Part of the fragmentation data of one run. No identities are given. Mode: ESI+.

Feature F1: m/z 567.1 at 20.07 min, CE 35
<Mz>177.1 181.1 203.1 207.1 229.2 355.3 369.0 372.9 419.3 420.3 437.2 531.1 548.2 549.1</Mz>
<int>61 72 24 35 20 19 13 28 100 33 33 45 47 39</int>

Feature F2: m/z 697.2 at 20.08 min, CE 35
<Mz>287.1 288.2 329.2 517.1 535.0 536.2</Mz>
<int>100 7 2 3 95 6</int>

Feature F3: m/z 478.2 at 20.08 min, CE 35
<Mz>193.2 322.2 460.0 461.1</Mz>
<int>3 48 100 2</int>

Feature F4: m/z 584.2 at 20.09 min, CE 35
<Mz>177.2 181.0 319.4 334.2 372.6 373.3 386.9 445.8 468.0 530.7 548.6 551.4 566.5 568.7</Mz>
<int>44 12 11 14 25 20 14 10 10 16 41 10 100 29</int>

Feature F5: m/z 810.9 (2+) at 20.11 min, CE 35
<Mz>665.9 666.6 680.1 681.1 722.5 723.1 736.7 737.5 788.1 793.2 1065.5 1164.6 1165.6 1221.6</Mz>
<int>10 12 62 11 10 10 100 17 15 8 8 18 12 8</int>

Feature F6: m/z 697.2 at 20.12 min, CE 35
<Mz>287.1 288.2 329.2 517.1 535.0 536.1</Mz>
<int>100 5 2 3 75 8</int>

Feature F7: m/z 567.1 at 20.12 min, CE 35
<Mz>177.1 203.2 207.2 229.2 373.2 385.5 405.2 419.2 420.3 421.1 437.3 438.3 548.2 549.2</Mz>
<int>34 42 34 13 23 11 19 100 15 17 56 11 28 32</int>

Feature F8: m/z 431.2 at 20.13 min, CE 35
<Mz>143.1 145.2 187.2 205.1 215.3 233.2 250.6 251.2 266.9 269.2 310.6 327.5 377.2 413.0</Mz>
<int>7 4 3 20 13 41 3 37 3 11 7 4 4 100</int>

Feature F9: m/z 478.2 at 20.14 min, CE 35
<Mz>315.2 322.1 323.3 339.3 459.4 460.1 461.1</Mz>
<int>16 46 3 2 11 100 6</int>

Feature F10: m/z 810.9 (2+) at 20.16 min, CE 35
<Mz>666.2 680.1 681.1 722.7 727.7 736.7 737.6 788.3 793.3 1065.6 1164.6 1165.6 1221.6 1222.6</Mz>
<int>18 58 14 19 6 100 19 20 8 8 19 12 9 6</int>

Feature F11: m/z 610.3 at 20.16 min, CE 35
<Mz>195.2 236.3 365.3 366.4 368.3 396.7 397.3 398.3 436.3 448.3 449.3 577.3 578.4 591.3</Mz>
<int>15 8 14 6 9 11 94 26 14 100 30 24 10 5</int>

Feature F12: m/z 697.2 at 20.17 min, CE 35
<Mz>257.2 270.2 285.1 287.2 288.1 329.4 337.2 517.1 535.0 536.1 614.8 651.3 660.7 662.6</Mz>
<int>2 2 10 100 13 3 2 4 81 7 2 3 4 3</int>

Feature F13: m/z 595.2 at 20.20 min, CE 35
<Mz>287.1 449.1</Mz>
<int>100 26</int>

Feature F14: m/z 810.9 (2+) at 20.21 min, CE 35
<Mz>665.9 666.5 679.8 680.5 722.6 736.4 737.1 788.2 793.5 1065.5 1164.6 1165.7 1221.6 1222.6</Mz>
<int>15 16 50 54 25 100 76 28 11 13 28 17 11 10</int>

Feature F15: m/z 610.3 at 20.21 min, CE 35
<Mz>195.2 236.2 365.2 366.4 368.3 397.2 398.3 436.2 448.3 449.3 577.3 578.3 591.2 592.4</Mz>
<int>15 8 13 4 10 100 20 12 86 22 19 8 4 4</int>

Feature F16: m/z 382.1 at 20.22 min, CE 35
<Mz>134.0 231.0 312.0 313.0 314.0 346.0 363.6 364.3</Mz>
<int>100 3 15 30 27 3 3 6</int>

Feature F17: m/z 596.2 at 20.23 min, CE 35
<Mz>287.1 288.1 449.0 450.1</Mz>
<int>100 15 26 6</int>

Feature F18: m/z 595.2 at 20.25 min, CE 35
<Mz>287.2 449.0</Mz>
<int>100 24</int>

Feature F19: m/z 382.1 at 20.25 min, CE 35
<Mz>133.3 134.1 231.1 312.0 313.0 314.0 346.2 364.1</Mz>
<int>5 100 3 21 14 14 5 9</int>

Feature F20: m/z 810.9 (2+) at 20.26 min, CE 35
<Mz>666.2 680.0 680.9 722.3 723.0 736.6 737.5 788.2 793.7 994.5 1065.5 1164.6 1165.6 1221.6</Mz>
<int>21 55 11 6 9 100 26 15 10 6 7 16 10 8</int>

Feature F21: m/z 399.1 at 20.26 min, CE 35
<Mz>134.1 207.2 380.2 381.3 382.0</Mz>
<int>8 3 6 25 100</int>

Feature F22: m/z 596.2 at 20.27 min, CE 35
<Mz>287.1 288.2 449.0 450.0</Mz>
<int>100 11 24 7</int>

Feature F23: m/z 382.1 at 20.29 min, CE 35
<Mz>134.0 231.0 312.0 313.0 314.0 346.2 364.0</Mz>
<int>100 4 19 10 8 4 9</int>

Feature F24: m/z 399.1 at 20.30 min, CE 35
<Mz>134.2 249.1 380.1 381.3 381.9</Mz>
<int>7 3 4 9 100</int>

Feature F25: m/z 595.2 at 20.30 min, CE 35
<Mz>287.2 288.2 381.2 448.5 449.1</Mz>
<int>100 4 3 3 21</int>

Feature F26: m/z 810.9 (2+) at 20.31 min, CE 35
<Mz>665.9 666.5 679.9 680.6 722.7 727.8 736.6 737.6 788.7 793.6 1065.6 1164.6 1165.6 1221.7</Mz>
<int>7 10 38 33 18 11 100 21 16 8 9 17 13 11</int>

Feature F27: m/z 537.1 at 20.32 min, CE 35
<Mz>177.1 211.1 229.1 311.2 323.0 325.2 341.0 343.1 359.0 500.5 501.2 502.9 518.3 519.1</Mz>
<int>100 10 13 19 15 29 32 28 14 9 52 41 25 57</int>

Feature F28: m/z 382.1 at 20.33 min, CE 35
<Mz>134.1 231.1 312.0 313.0 314.0 346.1 363.5 364.2</Mz>
<int>100 4 5 10 7 3 2 6</int>

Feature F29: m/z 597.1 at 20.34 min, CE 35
<Mz>175.0 181.2 207.1 287.1 288.1 373.2 398.9 449.4 450.2 579.1</Mz>
<int>8 8 100 16 15 4 5 3 2 9</int>

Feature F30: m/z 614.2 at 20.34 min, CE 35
<Mz>175.2 181.2 207.2 373.0 397.3 398.4 399.2 578.6 579.3 595.9 596.6</Mz>
<int>4 3 100 8 2 2 5 5 4 8 33</int>

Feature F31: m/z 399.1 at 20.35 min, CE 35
<Mz>134.2 207.2 249.0 380.1 381.2 381.9</Mz>
<int>5 9 2 11 12 100</int>

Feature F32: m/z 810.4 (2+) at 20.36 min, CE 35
<Mz>666.1 667.1 680.1 681.1 722.7 728.2 736.6 737.5 788.2 1065.5 1066.5 1164.6 1165.7 1222.6</Mz>
<int>14 7 57 19 16 9 100 14 18 8 8 20 13 9</int>

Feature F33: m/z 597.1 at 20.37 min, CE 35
<Mz>175.2 181.1 207.1 287.2 288.2 373.1 399.0 579.2</Mz>
<int>8 6 100 5 3 5 4 6</int>

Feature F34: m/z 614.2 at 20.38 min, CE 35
<Mz>175.2 181.2 207.1 373.0 399.1 577.8 579.0 594.9 595.9 596.6</Mz>
<int>4 3 100 5 6 3 10 3 9 37</int>

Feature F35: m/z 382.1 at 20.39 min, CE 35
<Mz>134.1 231.1 312.1 313.1 314.1 346.2 364.0</Mz>
<int>100 4 16 15 12 3 9</int>

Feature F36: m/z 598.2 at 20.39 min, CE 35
<Mz>175.1 181.0 207.1 208.1 372.9 399.1 579.1</Mz>
<int>6 6 100 7 5 5 5</int>

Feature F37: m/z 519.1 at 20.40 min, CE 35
<Mz>271.1 272.1</Mz>
<int>100 12</int>

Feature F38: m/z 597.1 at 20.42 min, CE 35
<Mz>175.2 181.1 207.1 373.1 399.0 578.6 579.3</Mz>
<int>7 6 100 4 5 3 5</int>

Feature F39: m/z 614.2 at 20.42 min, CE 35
<Mz>175.2 181.2 207.1 373.0 399.1 578.2 579.1 595.2 595.8 596.6</Mz>
<int>3 3 100 7 8 5 10 2 3 43</int>

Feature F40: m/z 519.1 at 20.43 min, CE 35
<Mz>271.2 272.1</Mz>
<int>100 12</int>

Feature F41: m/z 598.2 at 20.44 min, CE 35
<Mz>175.1 181.1 207.1 208.2 373.2 399.1 579.0</Mz>
<int>5 6 100 5 4 6 7</int>

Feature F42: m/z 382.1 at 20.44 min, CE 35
<Mz>133.4 134.1 231.0 242.2 312.1 313.1 314.0 315.0 346.1 364.0 365.1</Mz>
<int>8 100 3 2 27 74 59 4 5 8 2</int>

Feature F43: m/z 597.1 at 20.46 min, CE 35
<Mz>175.1 181.1 207.1 373.0 399.0 579.0</Mz>
<int>7 6 100 5 4 6</int>

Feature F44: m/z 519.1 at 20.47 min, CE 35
<Mz>271.1 272.1</Mz>
<int>100 12</int>

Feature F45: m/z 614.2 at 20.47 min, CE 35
<Mz>175.1 181.1 207.2 373.0 398.8 578.6 579.2 595.0 595.9 596.6</Mz>
<int>4 3 100 6 5 6 4 4 8 40</int>

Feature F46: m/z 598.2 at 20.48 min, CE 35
<Mz>175.2 181.1 207.1 208.1 373.0 399.0 579.0</Mz>
<int>6 5 100 6 7 5 8</int>

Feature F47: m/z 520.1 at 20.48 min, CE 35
<Mz>271.2 272.1</Mz>
<int>100 16</int>

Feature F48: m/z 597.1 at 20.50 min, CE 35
<Mz>175.1 181.2 207.2 373.1 399.0 579.0</Mz>
<int>8 6 100 6 4 10</int>

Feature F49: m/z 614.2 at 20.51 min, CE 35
<Mz>175.1 181.0 207.1 372.7 398.9 578.0 579.2 580.2 595.5 596.6</Mz>
<int>5 3 100 6 6 3 7 2 6 41</int>

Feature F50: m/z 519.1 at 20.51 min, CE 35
<Mz>271.1 272.1</Mz>
<int>100 13</int>

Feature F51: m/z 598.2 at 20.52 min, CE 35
<Mz>175.0 181.1 207.1 208.1 373.0 399.1 561.2 579.0 580.0</Mz>
<int>6 6 100 10 5 6 2 10 2</int>

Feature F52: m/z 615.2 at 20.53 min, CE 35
<Mz>175.2 181.1 207.1 208.1 372.5 373.1 399.1 448.1 578.9 579.9 581.0 595.6 596.6 597.7</Mz>
<int>2 2 100 11 2 3 2 2 5 4 9 3 85 8</int>

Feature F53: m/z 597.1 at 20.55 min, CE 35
<Mz>175.1 181.1 207.2 372.6 373.3 398.9 579.0</Mz>
<int>9 6 100 2 3 6 11</int>

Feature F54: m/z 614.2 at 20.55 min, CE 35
<Mz>181.2 207.1 398.6 399.3 400.4 450.4 451.4 547.4 548.3 578.7 580.3 594.4 596.1 596.7</Mz>
<int>4 100 6 5 2 4 2 3 4 8 4 2 10 24</int>

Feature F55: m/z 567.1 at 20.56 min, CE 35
<Mz>177.1 181.2 271.3 272.3 351.1 355.1 369.0 373.0 433.0 434.0 531.2 548.4 549.2</Mz>
<int>100 33 3 2 5 6 17 29 8 6 12 5 23</int>

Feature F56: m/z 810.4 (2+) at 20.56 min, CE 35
<Mz>665.9 666.6 680.1 681.1 722.6 727.8 736.6 737.6 788.1 1065.4 1164.6 1165.6 1221.6 1222.6</Mz>
<int>10 10 52 14 16 6 100 21 18 10 21 13 10 7</int>

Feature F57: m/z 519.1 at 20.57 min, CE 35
<Mz>271.1 272.1</Mz>
<int>100 16</int>

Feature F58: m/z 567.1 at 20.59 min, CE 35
<Mz>177.1 181.2 207.2 271.2 272.2 351.1 355.2 369.0 373.1 433.1 434.0 531.2 548.2 549.1</Mz>
<int>100 35 3 3 2 2 6 14 24 12 10 13 4 28</int>

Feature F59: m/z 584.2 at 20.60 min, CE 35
<Mz>177.2 181.2 207.1 351.2 355.2 369.1 373.0 390.8 531.1 548.2 549.1 565.0 565.9 566.7</Mz>
<int>66 13 7 3 5 19 30 3 12 8 30 4 18 100</int>

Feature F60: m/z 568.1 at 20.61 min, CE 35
<Mz>177.1 178.1 181.2 207.2 351.0 355.2 369.0 373.0 434.1 435.0 531.0 548.1 549.1 550.3</Mz>
<int>100 5 30 6 2 8 17 28 3 3 13 4 28 5</int>

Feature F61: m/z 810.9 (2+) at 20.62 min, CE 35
<Mz>666.1 680.1 681.0 722.3 723.0 727.9 736.3 737.0 788.1 793.3 1065.6 1164.6 1165.6 1221.6</Mz>
<int>21 100 22 14 18 13 92 94 30 17 12 26 21 15</int>

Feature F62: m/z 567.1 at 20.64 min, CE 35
<Mz>177.1 181.1 207.3 271.2 272.3 351.2 355.1 369.0 373.0 433.2 434.1 435.0 531.2 549.1</Mz>
<int>100 24 5 10 9 4 7 14 19 26 35 7 10 25</int>

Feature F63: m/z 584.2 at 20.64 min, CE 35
<Mz>177.1 181.1 207.2 355.1 369.1 372.3 373.1 390.9 531.2 547.7 548.8 564.8 565.6 566.7</Mz>
<int>51 15 12 5 13 3 20 3 7 6 32 3 8 100</int>

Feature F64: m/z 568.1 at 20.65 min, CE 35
<Mz>177.1 178.2 181.1 207.1 351.2 355.2 369.0 373.0 434.1 435.1 531.2 548.5 549.2 550.1</Mz>
<int>100 5 28 10 4 6 17 25 8 8 11 8 18 5</int>

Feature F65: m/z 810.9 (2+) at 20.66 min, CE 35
<Mz>666.1 680.1 681.1 722.7 728.2 736.6 737.6 788.1 793.1 1065.5 1164.6 1165.6 1221.6 1222.6</Mz>
<int>21 57 15 16 8 100 20 23 6 8 20 14 10 5</int>

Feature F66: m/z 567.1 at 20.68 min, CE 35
<Mz>177.1 181.1 207.2 271.3 272.2 355.2 369.1 373.2 403.1 433.1 434.1 435.1 531.1 549.2</Mz>
<int>100 32 14 18 12 8 16 16 6 63 64 13 14 25</int>

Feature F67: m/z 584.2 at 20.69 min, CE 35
<Mz>177.1 181.2 207.2 355.2 369.0 372.4 373.0 390.7 531.0 547.6 548.5 549.2 565.9 566.6</Mz>
<int>47 7 26 3 15 4 17 4 10 6 6 22 19 100</int>

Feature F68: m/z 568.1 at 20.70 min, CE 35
<Mz>177.1 178.2 181.1 207.2 351.2 355.2 369.0 373.0 433.1 434.1 435.2 531.2 548.9 550.1</Mz>
<int>100 8 34 19 3 8 18 27 5 13 10 13 30 4</int>

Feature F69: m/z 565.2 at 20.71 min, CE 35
<Mz>271.2 272.3 403.1 433.1 434.1</Mz>
<int>36 4 7 100 10</int>

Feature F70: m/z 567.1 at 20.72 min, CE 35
<Mz>177.2 181.1 207.2 271.1 272.2 355.2 369.2 373.0 433.0 434.0 435.1 531.0 548.5 549.1</Mz>
<int>100 28 19 20 13 8 14 19 55 51 8 11 9 17</int>

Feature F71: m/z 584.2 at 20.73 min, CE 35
<Mz>177.1 181.2 207.2 355.1 369.0 372.4 373.0 390.9 519.7 531.2 548.0 549.0 565.4 566.6</Mz>
<int>46 6 30 3 15 3 17 4 2 6 4 24 8 100</int>

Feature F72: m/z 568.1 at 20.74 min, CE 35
<Mz>177.1 178.2 181.1 207.2 355.1 369.0 372.9 373.7 433.1 434.1 435.0 531.1 548.4 549.1</Mz>
<int>100 9 29 28 8 18 19 6 5 14 6 8 10 28</int>

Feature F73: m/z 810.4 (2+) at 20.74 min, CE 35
<Mz>666.1 680.1 681.1 722.7 727.7 736.6 737.6 788.2 793.2 1065.5 1164.6 1165.6 1221.6 1222.7</Mz>
<int>16 57 15 17 6 100 19 18 8 10 20 14 8 7</int>

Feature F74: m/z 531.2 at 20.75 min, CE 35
<Mz>189.2 207.2 225.3 307.0 477.1 494.5 495.2 513.1</Mz>
<int>7 56 2 5 13 2 5 100</int>

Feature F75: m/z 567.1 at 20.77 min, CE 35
<Mz>177.1 181.1 207.1 271.2 272.1 355.2 368.9 373.1 403.2 433.0 434.1 435.0 531.2 549.0</Mz>
<int>100 34 32 10 4 11 19 27 5 38 36 5 11 33</int>

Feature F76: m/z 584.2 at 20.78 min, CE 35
<Mz>174.2 177.1 181.1 207.2 368.9 372.5 373.2 390.7 531.3 548.4 549.2 565.2 566.5 567.3</Mz>
<int>4 51 11 53 21 6 14 4 10 15 18 6 100 5</int>

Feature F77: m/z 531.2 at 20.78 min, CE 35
<Mz>174.1 189.2 207.2 307.2 477.2 494.9 513.1</Mz>
<int>2 5 49 3 11 6 100</int>

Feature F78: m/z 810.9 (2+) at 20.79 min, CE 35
<Mz>666.1 680.1 681.1 722.7 736.6 737.6 788.0 788.6 793.2 1065.5 1164.6 1165.6 1221.6 1222.7</Mz>
<int>20 64 13 16 100 20 8 11 8 9 18 13 9 7</int>

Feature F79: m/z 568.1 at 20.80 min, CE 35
<Mz>175.1 177.1 178.0 181.2 207.1 355.2 369.0 372.9 434.2 524.2 531.1 532.1 549.0 549.8</Mz>
<int>7 100 9 23 48 12 17 28 8 6 16 9 39 15</int>

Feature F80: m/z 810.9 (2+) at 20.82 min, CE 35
<Mz>666.1 667.1 680.1 681.1 722.8 727.6 736.6 737.6 788.2 793.6 1065.5 1164.6 1165.6 1221.6</Mz>
<int>20 5 47 13 12 6 100 16 14 8 9 22 12 9</int>

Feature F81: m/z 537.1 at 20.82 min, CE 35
<Mz>177.1 325.2 343.0 369.0 501.0 518.4 519.1</Mz>
<int>100 3 13 10 9 7 35</int>

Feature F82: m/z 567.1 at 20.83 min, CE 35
<Mz>175.1 177.0 181.1 207.3 272.2 369.0 373.1 433.1 434.2 436.4 519.2 530.1 547.6 548.8</Mz>
<int>7 100 36 22 12 16 23 24 37 7 6 7 7 41</int>

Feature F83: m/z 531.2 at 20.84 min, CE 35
<Mz>181.2 207.2 225.3 271.5 274.3 307.2 373.3 400.1 406.6 410.5 477.3 486.4 495.3 513.1</Mz>
<int>3 50 5 4 4 6 3 4 4 4 9 16 13 100</int>

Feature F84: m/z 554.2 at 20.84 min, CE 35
<Mz>177.2 324.5 325.3 343.0 361.0 367.2 368.9 374.1 501.3 518.6 519.3 534.8 536.0 536.6</Mz>
<int>84 3 4 12 3 9 10 3 12 21 27 9 25 100</int>

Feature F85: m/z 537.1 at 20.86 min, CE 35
<Mz>151.0 177.2 325.1 343.0 369.2 501.1 518.6 519.2</Mz>
<int>3 100 4 13 7 7 7 14</int>

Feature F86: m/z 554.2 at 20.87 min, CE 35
<Mz>177.2 325.3 342.8 360.8 367.2 368.5 369.1 472.4 501.1 518.3 519.1 534.9 535.9 536.7</Mz>
<int>81 5 11 3 7 2 6 3 8 8 30 7 15 100</int>

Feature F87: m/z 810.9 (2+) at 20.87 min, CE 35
<Mz>666.1 680.1 681.0 722.7 727.8 736.6 737.5 738.1 788.3 1065.5 1164.6 1165.7 1221.6 1222.6</Mz>
<int>13 55 11 17 5 100 15 5 19 8 19 10 8 6</int>

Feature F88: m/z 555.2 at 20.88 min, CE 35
<Mz>177.1 178.2 343.0 360.8 369.0 501.3 502.2 517.8 518.9 520.4 536.1 536.7 537.6</Mz>
<int>56 7 11 4 9 6 2 3 25 4 34 100 13</int>

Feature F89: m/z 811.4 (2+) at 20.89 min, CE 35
<Mz>666.1 680.1 681.1 722.4 723.1 727.7 736.4 737.1 788.2 793.3 1065.6 1164.6 1165.6 1221.5</Mz>
<int>24 89 17 14 21 11 87 100 28 16 14 34 21 15</int>

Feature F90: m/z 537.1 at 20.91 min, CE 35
<Mz>151.1 177.2 287.2 325.2 343.0 369.0 501.2 518.5 519.2</Mz>
<int>3 100 4 3 11 9 7 4 22</int>

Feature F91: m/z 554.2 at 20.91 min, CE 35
<Mz>177.1 325.4 343.0 360.8 367.2 368.4 369.1 501.1 518.4 519.2 535.6 536.6 541.9</Mz>
<int>77 3 9 2 5 2 5 8 10 23 17 100 3</int>

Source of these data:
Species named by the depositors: Glycine max
MS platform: LTQ-FT (Thermo Fisher Scientific)
This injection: organism: Glycine max; tissue: green seed; cultivar: Koitozairai
Study: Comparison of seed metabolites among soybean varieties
